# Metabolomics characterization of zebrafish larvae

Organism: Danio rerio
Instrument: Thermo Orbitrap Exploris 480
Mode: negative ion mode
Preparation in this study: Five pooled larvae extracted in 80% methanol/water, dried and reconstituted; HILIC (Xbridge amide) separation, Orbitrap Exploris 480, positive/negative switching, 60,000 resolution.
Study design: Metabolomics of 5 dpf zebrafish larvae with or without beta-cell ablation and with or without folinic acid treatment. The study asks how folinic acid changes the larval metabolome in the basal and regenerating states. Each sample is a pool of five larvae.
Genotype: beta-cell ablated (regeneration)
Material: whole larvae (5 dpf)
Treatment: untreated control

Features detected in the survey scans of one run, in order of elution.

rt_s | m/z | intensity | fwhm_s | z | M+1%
409 | 158.082 | 2.3e5 | 7 | - | -
409 | 318.060 | 2.0e5 | 5 | - | -
409 | 282.941 | 2.0e5 | 5 | - | -
409 | 183.016 | 2.0e5 | 9 | - | -
409 | 288.076 | 9.0e4 | 15 | - | -
409 | 214.049 | 7.4e4 | 8 | - | -
409 | 258.083 | 6.8e4 | 7 | - | -
409 | 272.099 | 6.6e4 | 6 | - | -
409 | 359.150 | 6.3e4 | 5 | - | -
409 | 280.086 | 6.2e4 | 5 | - | -
409 | 528.755 | 6.0e4 | 11 | - | -
409 | 343.172 | 5.8e4 | 4 | - | -
409 | 369.032 | 5.6e4 | 8 | - | -
409 | 313.043 | 5.7e5 | 5 | 1 | 11
409 | 346.066 | 2.1e5 | 10 | - | -
409 | 187.072 | 1.6e5 | 5 | - | -
409 | 254.090 | 1.3e5 | 5 | - | -
409 | 320.098 | 1.2e5 | 7 | - | -
409 | 364.092 | 8.3e4 | 6 | - | -
409 | 196.090 | 7.4e4 | 5 | - | -
409 | 281.045 | 6.2e4 | 3 | - | -
409 | 228.064 | 5.4e4 | 12 | - | -
410 | 266.946 | 2.8e5 | 8 | - | -
410 | 334.042 | 1.5e5 | 5 | - | -
410 | 122.000 | 1.2e5 | 5 | - | -
410 | 359.048 | 9.5e4 | 8 | - | -
410 | 373.005 | 8.8e4 | 4 | - | -
410 | 423.686 | 8.4e4 | 3 | - | -
410 | 194.013 | 7.2e4 | 5 | - | -
410 | 235.009 | 6.4e4 | 5 | - | -
410 | 355.015 | 5.6e4 | 3 | - | -
411 | 357.031 | 4.9e5 | 5 | 1 | 16
411 | 168.018 | 4.2e5 | 7 | 1 | 8
411 | 426.109 | 3.5e5 | 5 | 1 | 21
411 | 187.010 | 1.3e5 | 35 | - | -
411 | 333.034 | 1.1e5 | 4 | - | -
411 | 124.015 | 9.1e4 | 7 | - | -
411 | 249.024 | 8.3e4 | 7 | - | -
411 | 353.056 | 6.4e4 | 8 | - | -
411 | 376.122 | 6.4e4 | 3 | - | -
